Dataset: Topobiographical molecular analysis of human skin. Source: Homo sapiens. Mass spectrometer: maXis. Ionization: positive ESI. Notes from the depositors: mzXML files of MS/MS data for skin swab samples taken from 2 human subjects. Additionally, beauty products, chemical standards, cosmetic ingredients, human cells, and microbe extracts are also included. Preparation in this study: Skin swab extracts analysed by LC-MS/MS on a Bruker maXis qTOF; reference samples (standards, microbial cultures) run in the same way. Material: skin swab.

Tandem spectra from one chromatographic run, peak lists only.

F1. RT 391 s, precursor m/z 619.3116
m/e,rel_int
133.0866,6
177.1132,7
195.0620,6
239.0835,7
283.1150,10
365.1380,7
499.3541,12
500.3701,6
617.4899,10
619.3109,100

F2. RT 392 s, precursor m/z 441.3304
m/e,rel_int
133.0852,27
232.1290,20
340.2097,24
348.7215,38
421.3489,19
432.8166,100
433.3169,38
433.8165,33
435.2946,62
439.2567,20

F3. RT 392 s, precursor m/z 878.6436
m/e,rel_int
177.1152,9
251.9960,5
327.0577,5
383.1719,5
529.3391,6
664.6488,7
815.8080,5
834.4486,6
862.6320,7
878.6401,100

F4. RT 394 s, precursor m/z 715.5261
m/e,rel_int
133.0850,27
157.1216,47
177.1105,21
213.2185,17
257.2532,18
301.2723,16
345.2897,15
697.4989,20
698.5250,17
715.5278,100

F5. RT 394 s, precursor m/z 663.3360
m/e,rel_int
133.0861,13
365.1267,8
543.3885,30
544.3975,8
563.4018,8
583.4424,12
642.4761,8
659.5164,12
660.5167,16
663.3361,100

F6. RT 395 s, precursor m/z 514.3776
m/e,rel_int
102.0666,5
133.0880,12
497.3557,5
505.8621,41
506.3644,17
506.8640,15
508.3392,16
508.8409,6
512.4150,8
514.3770,100

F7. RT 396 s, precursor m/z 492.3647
m/e,rel_int
133.0851,29
384.2314,11
392.7498,21
483.8518,68
484.3521,44
484.8568,11
485.3510,10
486.3249,27
486.8281,20
492.3633,100

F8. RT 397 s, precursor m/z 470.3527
m/e,rel_int
133.0859,19
177.1122,18
221.1382,9
257.2464,14
283.1745,25
362.2220,7
451.3627,100
452.3664,32
453.3673,7
468.3878,17

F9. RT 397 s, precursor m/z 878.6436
m/e,rel_int
221.1348,2
271.2618,2
283.2586,2
309.1876,3
781.5352,6
782.5322,3
783.5270,3
861.6081,7
862.6104,2
878.6393,100

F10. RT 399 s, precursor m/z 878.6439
m/e,rel_int
177.1117,2
260.9294,2
289.2087,2
353.2157,3
643.7180,2
795.5556,3
861.6152,5
861.7697,2
862.6033,3
878.6381,100

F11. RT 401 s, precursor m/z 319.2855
m/e,rel_int
133.0868,6
145.0854,100
146.0882,8
159.1423,6
169.1983,6
182.0621,6
201.1483,28
202.1489,9
247.1572,12
317.3188,6

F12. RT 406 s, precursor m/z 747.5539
m/e,rel_int
133.0856,47
177.1119,14
219.1154,12
265.1591,12
271.2622,10
315.2849,17
547.3326,18
623.4857,10
729.5352,100
730.5409,33

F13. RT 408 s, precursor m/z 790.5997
m/e,rel_int
177.1102,36
315.2868,97
332.1249,33
349.2018,32
591.3694,55
691.4327,32
707.4858,51
773.5499,100
774.5629,48
788.4730,41

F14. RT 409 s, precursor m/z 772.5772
m/e,rel_int
157.1224,21
175.1382,6
215.1630,16
233.1710,7
283.2592,7
284.2656,9
550.2599,8
755.5475,15
757.5439,9
772.5760,100

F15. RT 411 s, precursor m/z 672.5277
m/e,rel_int
115.1125,17
117.0896,12
159.1380,8
173.1538,39
231.1951,31
233.1739,8
347.2796,12
655.4971,35
656.4953,16
672.5247,100

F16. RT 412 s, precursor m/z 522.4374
m/e,rel_int
133.0850,21
145.1233,32
146.1268,8
177.1111,10
183.2095,9
217.1762,8
221.1393,10
315.2883,12
327.2018,51
509.4035,100

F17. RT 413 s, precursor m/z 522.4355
m/e,rel_int
133.0853,13
145.1225,33
177.1140,13
183.2154,13
221.1391,10
327.2012,51
421.3497,8
462.1397,9
505.4115,17
509.4019,100

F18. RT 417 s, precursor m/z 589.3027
m/e,rel_int
142.9371,22
237.0651,10
247.0995,9
261.0968,9
322.1716,9
469.3511,21
485.3410,16
510.4416,11
587.3738,11
589.3000,100

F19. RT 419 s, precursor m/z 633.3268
m/e,rel_int
199.1276,6
239.0841,8
329.3085,7
441.3254,7
513.3788,17
514.3755,12
630.2336,19
631.2339,10
631.4258,7
633.3258,100

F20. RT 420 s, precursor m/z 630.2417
m/e,rel_int
133.0848,38
239.0865,45
252.1693,29
261.1094,33
309.1204,27
549.3647,28
553.4197,32
627.3155,37
628.3131,31
630.2394,100

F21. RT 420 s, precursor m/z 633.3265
m/e,rel_int
177.1133,14
221.1371,19
265.1638,20
337.1026,15
513.3817,16
553.4295,16
622.9406,19
625.9256,17
631.4503,30
633.3250,100

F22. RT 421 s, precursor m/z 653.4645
m/e,rel_int
337.1050,53
338.1092,13
365.1357,30
366.1347,20
570.4560,44
571.4622,16
575.4119,100
576.4132,23
645.4597,13
653.4565,23

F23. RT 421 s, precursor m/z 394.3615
m/e,rel_int
133.0859,14
151.0964,12
177.1113,22
178.1160,5
195.1226,58
227.2365,6
228.2376,5
271.2653,7
377.3257,100
378.3299,26

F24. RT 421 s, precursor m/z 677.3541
m/e,rel_int
133.0857,12
271.2643,7
337.1033,20
365.1349,30
366.1340,14
557.4014,28
558.3990,7
673.4941,7
675.4617,9
677.3531,100

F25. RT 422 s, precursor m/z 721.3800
m/e,rel_int
168.1062,7
311.2945,9
349.2431,10
601.4260,27
602.4279,16
620.4405,11
621.4398,13
622.4322,10
718.5146,7
721.3780,100

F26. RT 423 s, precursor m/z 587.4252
m/e,rel_int
133.0874,6
189.0849,5
324.2021,5
542.3452,5
578.9128,18
579.4115,9
579.9206,7
581.3857,7
582.3990,5
587.4235,100

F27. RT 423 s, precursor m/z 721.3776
m/e,rel_int
99.0543,8
107.9770,6
311.3005,7
365.7563,7
601.4253,30
602.4341,15
620.4312,13
641.4728,9
644.3196,7
721.3777,100

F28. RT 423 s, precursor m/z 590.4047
m/e,rel_int
133.0867,13
265.1605,13
295.2761,13
337.1058,22
579.4176,27
579.8824,14
587.4273,94
587.9242,100
588.4246,54
590.3986,85

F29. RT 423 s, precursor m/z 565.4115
m/e,rel_int
89.0621,9
117.0894,13
133.0873,18
221.1393,13
517.8595,15
556.8909,47
557.4009,39
557.9043,11
559.3830,20
565.4094,100

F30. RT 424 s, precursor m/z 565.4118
m/e,rel_int
102.0748,7
133.0877,11
177.1087,11
337.1098,6
427.2048,7
516.8511,9
519.3291,12
556.8935,28
557.4007,32
565.4103,100

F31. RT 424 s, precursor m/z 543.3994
m/e,rel_int
377.2195,12
436.7745,14
533.9830,13
534.8787,42
535.3889,13
535.8812,24
537.3535,16
537.8583,17
538.3796,12
543.4006,100

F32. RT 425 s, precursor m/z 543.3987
m/e,rel_int
133.0853,7
333.1854,6
377.2197,7
492.3678,6
534.8866,41
535.3799,24
535.8801,16
537.3578,20
537.8646,6
543.3956,100

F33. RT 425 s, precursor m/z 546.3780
m/e,rel_int
413.2882,16
437.2755,15
534.8810,40
535.3838,31
535.8943,20
537.3647,34
543.3994,83
543.8988,100
544.3947,29
546.3777,58

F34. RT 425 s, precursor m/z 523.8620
m/e,rel_int
133.0856,8
243.1465,9
512.8728,42
513.3752,49
513.8765,16
515.3461,22
515.8549,15
521.3848,100
521.8871,36
523.8643,54

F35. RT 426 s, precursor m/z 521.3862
m/e,rel_int
239.1504,6
349.7728,5
414.7660,7
457.1665,6
512.8725,32
513.3723,31
513.8685,9
515.3445,14
515.8572,8
521.3836,100

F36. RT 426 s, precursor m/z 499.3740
m/e,rel_int
133.0853,15
328.2741,14
384.3052,8
490.8600,100
491.3571,63
491.8614,18
492.3576,13
493.3376,70
493.8376,20
499.3710,62

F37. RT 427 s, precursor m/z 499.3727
m/e,rel_int
177.0894,8
392.7464,11
393.2389,7
395.2258,8
490.8579,68
491.3605,27
491.8585,17
493.3368,26
493.8367,10
499.3708,100

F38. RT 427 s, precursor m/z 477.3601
m/e,rel_int
102.0667,14
362.2245,11
370.7299,16
373.2130,10
468.8461,100
469.3457,39
469.8477,28
471.3236,63
471.8260,33
477.3560,64

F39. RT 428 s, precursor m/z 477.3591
m/e,rel_int
133.0866,15
372.7897,7
468.8456,100
469.3451,50
469.8470,17
470.3474,10
471.3220,32
471.8257,18
472.3235,13
477.3576,76

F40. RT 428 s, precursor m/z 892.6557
m/e,rel_int
121.0715,4
135.0448,4
265.1624,4
294.2450,4
353.2192,4
459.2766,4
625.8613,4
875.6325,14
876.6268,7
892.6570,100

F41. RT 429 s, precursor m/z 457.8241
m/e,rel_int
221.1392,18
340.2072,21
351.2021,28
446.8314,67
447.3344,39
449.3089,91
449.8125,45
455.3459,33
455.8472,22
457.8197,100

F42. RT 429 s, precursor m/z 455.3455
m/e,rel_int
133.0849,15
340.1984,14
340.7113,17
438.3208,14
446.8334,100
447.3353,29
447.8367,19
449.3109,74
449.8133,26
455.3473,29

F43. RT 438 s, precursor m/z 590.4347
m/e,rel_int
133.0882,27
228.1175,19
233.0781,35
347.9177,31
359.8709,20
383.2105,20
401.2193,20
580.3388,24
587.3864,21
590.4313,100

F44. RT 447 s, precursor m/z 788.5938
m/e,rel_int
115.1114,24
173.1531,100
174.1578,23
231.1953,88
232.1969,15
233.1737,16
289.2381,40
347.2769,15
771.5797,45
772.5945,14

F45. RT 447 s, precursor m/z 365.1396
m/e,rel_int
125.0612,5
141.1068,5
151.0911,8
190.1304,5
243.1070,3
244.1020,4
273.0035,4
347.2839,4
347.3246,4
365.1354,100

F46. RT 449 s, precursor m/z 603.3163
m/e,rel_int
119.0087,7
162.1181,7
337.1062,8
441.0500,7
523.3513,9
523.4328,8
524.4363,10
601.2961,9
601.3969,10
603.3129,100

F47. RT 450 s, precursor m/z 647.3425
m/e,rel_int
151.0339,6
178.1188,4
265.1061,4
337.1041,8
402.1919,5
527.3904,13
528.3881,6
543.4016,4
644.5717,4
647.3412,100

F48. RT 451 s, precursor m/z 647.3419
m/e,rel_int
195.0580,3
221.0770,6
303.2240,3
337.1058,12
484.3723,3
527.3929,21
528.3939,5
529.3938,6
543.3845,6
647.3411,100

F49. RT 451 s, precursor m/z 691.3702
m/e,rel_int
133.0881,8
309.1346,14
391.2820,7
412.3105,9
571.1606,8
571.4151,29
572.4235,22
589.4419,8
688.3994,8
691.3699,100

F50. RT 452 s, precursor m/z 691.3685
m/e,rel_int
224.1351,3
239.0894,4
283.1129,4
381.1114,3
571.4206,17
572.4192,7
591.4349,4
611.3820,3
611.4584,4
691.3674,100

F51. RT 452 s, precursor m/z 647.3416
m/e,rel_int
117.0882,8
142.9422,10
151.0365,5
208.9100,5
337.1046,21
338.1083,6
527.3891,30
528.3798,7
567.4435,26
647.3395,100

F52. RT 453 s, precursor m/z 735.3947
m/e,rel_int
237.0740,7
376.2212,7
615.4440,30
616.4422,9
617.4401,8
635.4568,7
648.3468,7
655.4927,8
731.5658,8
735.3884,100

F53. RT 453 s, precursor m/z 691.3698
m/e,rel_int
133.0856,4
142.9390,4
199.0967,4
283.1192,3
285.2751,3
527.3921,3
571.4208,17
572.4234,11
611.4728,12
691.3652,100

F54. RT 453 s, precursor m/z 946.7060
m/e,rel_int
157.1220,14
271.1603,9
273.2026,8
332.2445,9
636.4647,9
848.6280,14
850.6270,9
853.5865,15
943.9915,11
946.7076,100

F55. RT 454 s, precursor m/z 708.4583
m/e,rel_int
331.7047,8
365.1331,25
453.3388,9
611.4755,10
612.5074,9
628.4980,100
629.4968,38
664.0125,10
702.9926,10
706.8196,10

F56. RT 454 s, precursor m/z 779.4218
m/e,rel_int
239.0804,14
243.1430,9
261.1093,9
292.2258,10
353.1534,8
659.4669,39
660.4717,13
677.4839,9
678.4799,23
779.4171,100

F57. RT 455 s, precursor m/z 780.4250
m/e,rel_int
140.0837,11
239.0912,11
283.1115,17
489.1333,10
659.4677,58
660.4733,29
661.4799,11
699.5187,14
727.1077,10
780.4207,100

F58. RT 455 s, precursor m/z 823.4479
m/e,rel_int
115.1131,7
201.1556,8
703.4939,16
704.4991,36
705.5203,8
721.5142,8
722.5070,9
723.4999,26
735.3845,7
823.4480,100

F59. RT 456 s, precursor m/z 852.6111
m/e,rel_int
231.1937,2
245.1766,2
271.1506,3
680.4357,2
760.5705,4
831.6016,2
848.6556,6
849.6599,5
850.6443,4
852.6086,100

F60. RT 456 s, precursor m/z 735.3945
m/e,rel_int
142.9383,8
275.0011,7
365.1363,10
441.3421,8
567.3795,7
615.4456,9
616.4445,12
634.4680,10
655.4859,8
735.3901,100

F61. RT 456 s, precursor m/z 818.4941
m/e,rel_int
201.1217,5
210.1159,5
337.1148,5
457.3481,5
666.1765,4
703.4879,9
721.5076,100
722.5095,56
723.5160,19
781.4013,4

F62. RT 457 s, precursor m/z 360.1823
m/e,rel_int
105.0336,19
106.0381,9
163.0756,100
164.0772,14
294.2414,5
313.2064,3
319.1844,6
333.2445,5

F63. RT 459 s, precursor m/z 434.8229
m/e,rel_int
115.1117,45
173.1535,53
214.1494,38
231.1964,52
330.2428,35
339.2885,41
419.2457,73
424.3290,62
426.3059,100
426.8080,48

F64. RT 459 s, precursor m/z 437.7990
m/e,rel_int
173.1500,18
214.1565,25
339.2871,34
419.2442,73
420.2472,14
426.8080,28
435.3200,22
435.7781,16
436.2724,15
437.8026,100

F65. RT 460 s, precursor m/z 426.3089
m/e,rel_int
173.1552,100
174.1556,43
175.1330,40
185.1332,36
214.1498,66
231.1951,55
243.1725,60
291.2303,51
313.1995,49
406.3467,37

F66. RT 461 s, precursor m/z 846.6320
m/e,rel_int
115.1106,38
117.0903,19
173.1534,100
174.1559,15
175.1320,23
231.1946,82
233.1740,14
289.2378,36
347.2786,21
829.6210,39

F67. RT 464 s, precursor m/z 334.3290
m/e,rel_int
105.0329,44
106.0374,25
107.0688,32
127.1533,26
149.0603,100
150.0653,43
155.1843,29
231.0668,24
295.9355,25
317.3058,57

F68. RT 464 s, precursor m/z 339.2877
m/e,rel_int
109.0745,5
170.0969,5
205.0202,4
283.2754,5
284.0623,4
308.1006,6
320.2758,5
321.2274,5
337.1036,100
339.2862,77

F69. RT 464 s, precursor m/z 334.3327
m/e,rel_int
105.0330,47
107.0715,51
114.0979,30
125.1324,30
149.0594,100
150.0629,51
162.9013,25

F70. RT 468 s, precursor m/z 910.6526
m/e,rel_int
173.1604,6
231.2065,5
232.1972,4
271.1539,5
328.4036,5
444.6900,5
524.1003,5
906.6951,12
907.7061,10
910.6510,100

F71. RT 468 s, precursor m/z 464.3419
m/e,rel_int
115.1110,14
117.0899,11
173.1532,34
214.1533,16
243.1772,23
383.3115,100
384.3177,17
455.3287,17
455.8214,17
464.3390,31

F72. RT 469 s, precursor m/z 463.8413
m/e,rel_int
115.1112,39
173.1536,52
231.1979,26
243.1762,45
383.3132,100
384.3158,48
453.3457,24
455.3259,86
455.8307,52
463.8419,27

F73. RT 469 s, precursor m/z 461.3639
m/e,rel_int
173.1530,30
214.1543,27
361.3275,40
362.3367,33
378.3561,22
383.3134,100
452.8499,60
453.3465,30
455.3277,56
455.8290,42

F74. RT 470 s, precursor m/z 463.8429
m/e,rel_int
115.1108,39
173.1534,71
214.1548,41
243.1754,29
383.3136,98
384.3174,28
452.8479,51
455.3276,100
455.8294,56
463.8401,98

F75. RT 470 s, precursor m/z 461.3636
m/e,rel_int
115.1116,43
173.1532,58
214.1535,36
243.1722,54
361.3290,36
383.3134,72
452.8500,100
453.3496,46
455.3275,70
455.8271,39

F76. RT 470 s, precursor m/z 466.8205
m/e,rel_int
117.0904,16
173.1544,45
243.1740,25
272.1898,23
384.3157,34
455.3297,42
455.8306,34
456.3318,43
464.3406,32
466.8216,100

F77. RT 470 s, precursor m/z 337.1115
m/e,rel_int
96.0674,100
152.0646,88
196.0841,76
255.8641,100
278.9319,80
335.1845,96

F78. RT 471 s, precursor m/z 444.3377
m/e,rel_int
115.1111,39
117.0912,76
173.1539,100
174.1539,15
175.1324,91
176.1348,16
233.1740,81
291.2157,55
349.2577,31
361.3334,19

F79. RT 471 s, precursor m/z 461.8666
m/e,rel_int
115.1107,33
173.1530,52
185.1337,23
214.1530,43
231.1940,26
383.3108,47
452.8494,63
453.3506,53
455.3269,100
455.8303,59

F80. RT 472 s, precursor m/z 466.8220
m/e,rel_int
115.1122,18
173.1532,35
214.1549,23
243.1755,24
455.3258,49
455.8288,34
463.8388,33
464.3408,31
464.8455,17
466.8198,100

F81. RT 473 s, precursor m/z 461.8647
m/e,rel_int
115.1122,24
173.1534,47
214.1539,60
231.1962,23
243.1745,19
272.1961,29
452.8506,69
453.3522,39
455.3282,100
455.8282,64

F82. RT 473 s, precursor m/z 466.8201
m/e,rel_int
173.1525,25
185.1354,15
214.1542,17
243.1743,16
455.3253,41
455.8283,33
456.3303,18
463.8381,17
464.3425,27
466.8202,100

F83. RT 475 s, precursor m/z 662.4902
m/e,rel_int
145.1218,32
173.1181,18
239.0959,18
283.1082,19
306.1738,19
497.3862,17
531.2800,20
658.5304,29
659.5453,18
662.4886,100

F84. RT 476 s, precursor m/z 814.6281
m/e,rel_int
133.0856,6
177.1171,7
203.1457,9
485.2934,9
529.2785,8
546.3616,6
617.3846,7
797.5936,19
798.5905,10
814.6235,100

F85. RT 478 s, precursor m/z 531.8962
m/e,rel_int
157.1227,4
215.1598,3
233.1815,3
235.1666,3
262.2159,3
389.2905,2
450.4128,3
529.2753,13
529.4081,100
530.2803,8

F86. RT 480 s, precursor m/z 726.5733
m/e,rel_int
137.1064,7
247.0367,7
265.1513,8
331.2051,7
337.1042,7
339.3308,9
365.1392,12
709.5444,10
710.5464,11
726.5700,100

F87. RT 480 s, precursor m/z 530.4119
m/e,rel_int
117.0928,16
133.0909,14
215.1599,23
221.1359,16
290.7390,18
387.2451,15
449.3831,32
475.8656,15
505.3498,18
530.4103,100

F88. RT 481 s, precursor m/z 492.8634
m/e,rel_int
173.1537,32
231.1957,25
243.1729,19
481.8696,38
482.3731,25
484.3474,41
484.8535,22
490.3861,20
490.8818,20
492.8614,100

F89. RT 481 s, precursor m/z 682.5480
m/e,rel_int
125.1346,19
177.1154,17
309.1833,11
337.1054,22
338.1127,13
365.1313,42
366.1396,23
665.5239,27
666.5213,25
682.5457,100

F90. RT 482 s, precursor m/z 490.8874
m/e,rel_int
115.1108,33
173.1529,45
214.1546,17
243.1760,25
272.1965,17
481.8716,100
482.3738,67
482.8715,20
484.3486,98
484.8503,37

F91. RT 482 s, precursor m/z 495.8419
m/e,rel_int
115.1124,31
173.1542,33
214.1557,42
484.3486,60
484.8505,49
485.3513,24
492.8627,89
493.3647,90
493.8667,30
495.8399,100

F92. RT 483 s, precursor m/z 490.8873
m/e,rel_int
115.1118,34
117.0917,18
173.1530,49
231.1950,25
269.7192,26
481.8708,100
482.3726,59
484.3488,91
484.8510,39
490.8847,21

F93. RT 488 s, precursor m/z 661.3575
m/e,rel_int
143.9455,7
266.1647,7
317.7119,8
337.1096,14
502.8904,8
541.4061,19
542.4134,10
581.4073,11
585.9464,7
661.3563,100

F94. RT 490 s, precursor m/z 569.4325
m/e,rel_int
115.0800,15
157.1213,30
262.2124,11
331.2486,10
528.3932,20
528.8906,16
560.9161,42
561.4198,34
563.3962,14
569.4337,100

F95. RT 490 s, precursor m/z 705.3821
m/e,rel_int
265.1058,6
287.1364,7
292.2955,7
365.1340,20
366.1416,9
585.4296,48
586.4392,26
604.4561,8
625.4351,7
705.3813,100

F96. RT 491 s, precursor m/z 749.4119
m/e,rel_int
173.1514,6
239.0888,7
241.2001,7
265.1031,11
629.4594,26
630.4586,9
631.4567,6
648.4750,9
747.4884,7
749.4108,100

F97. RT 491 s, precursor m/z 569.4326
m/e,rel_int
157.1214,13
233.1727,14
267.1907,11
273.2039,22
528.3918,11
560.9197,33
561.4157,39
561.9218,18
563.9096,18
569.4329,100

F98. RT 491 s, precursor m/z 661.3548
m/e,rel_int
107.0841,9
239.0863,10
332.2011,9
365.1375,12
492.9883,10
497.4050,10
541.4085,13
581.4566,22
582.4844,11
661.3586,100

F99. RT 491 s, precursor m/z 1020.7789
m/e,rel_int
131.0818,5
173.1512,9
231.1914,11
291.2173,7
385.2838,5
629.2725,7
637.4835,5
749.4210,6
929.6026,7
1020.7736,100

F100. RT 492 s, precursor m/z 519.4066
m/e,rel_int
115.1099,14
173.1527,24
231.1967,18
298.7400,17
510.8906,100
511.3951,39
511.8923,18
513.3671,20
513.8745,22
519.4056,81

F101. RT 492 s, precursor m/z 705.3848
m/e,rel_int
142.9384,4
239.0850,4
365.1353,13
383.3274,4
537.3844,4
585.4310,49
586.4351,9
587.4536,6
603.4379,4
705.3813,100

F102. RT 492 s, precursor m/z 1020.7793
m/e,rel_int
115.1119,4
173.1536,6
174.1608,3
231.1969,5
232.1937,3
233.1762,3
406.3251,3
1003.7410,5
1017.6677,3
1020.7758,100

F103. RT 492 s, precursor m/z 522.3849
m/e,rel_int
173.1524,42
510.8929,61
511.3913,95
511.8938,41
513.3681,70
513.8721,42
519.4055,86
519.9075,67
520.4062,42
522.3846,100

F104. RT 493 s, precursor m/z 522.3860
m/e,rel_int
115.1109,19
173.1529,28
510.8926,62
511.3943,45
511.8955,20
513.3676,57
513.8719,26
519.4054,37
519.9056,57
522.3847,100

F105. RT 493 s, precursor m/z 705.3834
m/e,rel_int
131.0090,5
175.1357,6
282.9611,5
283.1159,5
365.1352,23
585.4326,20
586.4311,11
625.4818,10
702.5449,8
705.3831,100

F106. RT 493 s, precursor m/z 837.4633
m/e,rel_int
233.1751,8
717.5101,30
718.5052,20
719.5186,11
735.5638,9
736.5129,12
737.5219,15
749.4242,8
835.6232,10
837.4615,100

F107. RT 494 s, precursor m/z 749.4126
m/e,rel_int
183.0158,5
266.1715,6
309.1268,7
541.4069,6
629.4575,27
630.4597,7
631.4575,6
645.4675,6
747.5663,8
749.4115,100

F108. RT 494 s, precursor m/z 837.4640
m/e,rel_int
236.9979,7
272.1996,7
301.2144,7
717.5181,27
718.5194,18
737.5296,13
749.4139,9
756.5436,7
835.6039,10
837.4625,100

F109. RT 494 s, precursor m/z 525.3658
m/e,rel_int
173.1544,20
243.1749,16
513.3736,26
513.8711,49
514.3703,27
521.8812,48
522.3846,100
522.8870,55
523.3856,27
525.3641,38

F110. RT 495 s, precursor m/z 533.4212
m/e,rel_int
115.1138,25
291.0820,19
521.3539,22
524.9045,28
529.8734,20
530.3546,21
530.3672,36
530.8554,31
531.3369,30
533.4211,100

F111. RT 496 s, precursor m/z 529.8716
m/e,rel_int
173.1552,13
231.1973,15
247.0486,14
251.0580,12
347.2803,16
521.3557,42
521.8584,22
522.3595,25
524.9123,13
529.8708,100

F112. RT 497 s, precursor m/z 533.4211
m/e,rel_int
115.1111,24
173.1551,30
232.1168,18
521.8569,36
522.3602,23
524.9036,32
530.8699,66
531.3300,33
531.8364,18
533.4252,100

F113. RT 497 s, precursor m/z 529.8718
m/e,rel_int
115.1124,22
173.1540,28
280.1833,16
338.2223,17
338.7267,15
521.3555,100
521.8570,40
522.3636,20
524.9024,17
529.8691,66

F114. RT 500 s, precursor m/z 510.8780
m/e,rel_int
115.1130,39
117.0913,24
173.1541,100
175.1342,24
214.1543,26
231.1962,56
233.1750,30
243.1766,26
269.7187,59
289.2365,26

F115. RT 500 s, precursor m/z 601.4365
m/e,rel_int
157.1220,32
264.1740,20
293.2025,20
589.9417,25
590.9547,41
592.9094,26
598.4532,53
598.9548,61
599.4532,53
601.4321,100

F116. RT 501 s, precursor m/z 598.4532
m/e,rel_int
157.1215,11
173.1602,7
264.1740,6
589.9426,32
590.4365,33
590.9445,10
592.4132,7
592.9240,13
596.5100,21
598.4534,100

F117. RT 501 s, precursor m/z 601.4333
m/e,rel_int
157.1213,51
233.1760,29
293.2003,21
589.9446,41
590.4335,38
592.4214,27
598.4563,100
598.9559,74
599.4504,54
601.4376,71

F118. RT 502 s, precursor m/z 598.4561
m/e,rel_int
157.1230,16
215.1692,10
226.9447,9
589.9395,42
590.4407,23
590.9424,10
592.9202,8
595.9151,12
596.5083,13
598.4494,100
